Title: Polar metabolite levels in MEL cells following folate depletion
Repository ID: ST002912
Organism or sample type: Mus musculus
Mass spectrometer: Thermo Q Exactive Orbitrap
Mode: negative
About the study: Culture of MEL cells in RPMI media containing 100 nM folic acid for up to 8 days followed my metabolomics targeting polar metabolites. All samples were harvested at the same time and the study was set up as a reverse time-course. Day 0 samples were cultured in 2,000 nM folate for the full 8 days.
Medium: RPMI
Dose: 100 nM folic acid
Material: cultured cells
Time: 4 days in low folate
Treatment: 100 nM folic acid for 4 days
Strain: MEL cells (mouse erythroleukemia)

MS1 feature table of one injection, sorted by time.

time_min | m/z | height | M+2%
0.06 | 98.949 | 3.8e5 | -
0.30 | 122.968 | 4.8e5 | -
0.33 | 89.025 | 5.2e5 | -
0.35 | 94.985 | 2.4e4 | -
0.58 | 232.925 | 1.8e5 | -
0.58 | 310.903 | 6.9e4 | -
0.58 | 370.871 | 5.3e4 | -
0.63 | 125.900 | 2.5e4 | -
0.68 | 275.168 | 2.5e4 | -
0.73 | 220.147 | 3.1e4 | -
0.75 | 232.925 | 2.2e5 | -
0.75 | 310.903 | 8.0e4 | -
0.75 | 292.892 | 3.0e4 | -
0.87 | 134.048 | 5.5e4 | -
0.90 | 89.025 | 5.5e5 | -
1.02 | 275.169 | 2.7e4 | -
1.07 | 232.925 | 2.0e5 | -
1.07 | 310.903 | 6.3e4 | -
1.07 | 254.907 | 2.9e4 | -
1.17 | 125.901 | 2.7e4 | -
1.35 | 94.978 | 6.5e4 | -
1.37 | 232.925 | 2.7e5 | -
1.37 | 310.903 | 9.8e4 | -
1.37 | 154.948 | 9.3e4 | -
1.37 | 370.870 | 8.7e4 | -
1.37 | 194.941 | 7.7e4 | -
1.37 | 292.892 | 6.5e4 | -
1.37 | 173.958 | 6.1e4 | -
1.37 | 233.925 | 5.2e4 | -
1.37 | 174.955 | 4.5e4 | -
1.37 | 234.922 | 3.2e4 | -
1.37 | 254.907 | 3.1e4 | -
1.37 | 125.900 | 2.5e4 | -
1.42 | 89.025 | 5.0e5 | -
1.42 | 215.013 | 2.9e4 | -
1.57 | 566.351 | 1.3e5 | -
1.57 | 389.289 | 5.8e4 | -
1.57 | 593.373 | 5.0e4 | -
1.59 | 806.505 | 4.9e5 | -
1.59 | 463.266 | 4.0e5 | -
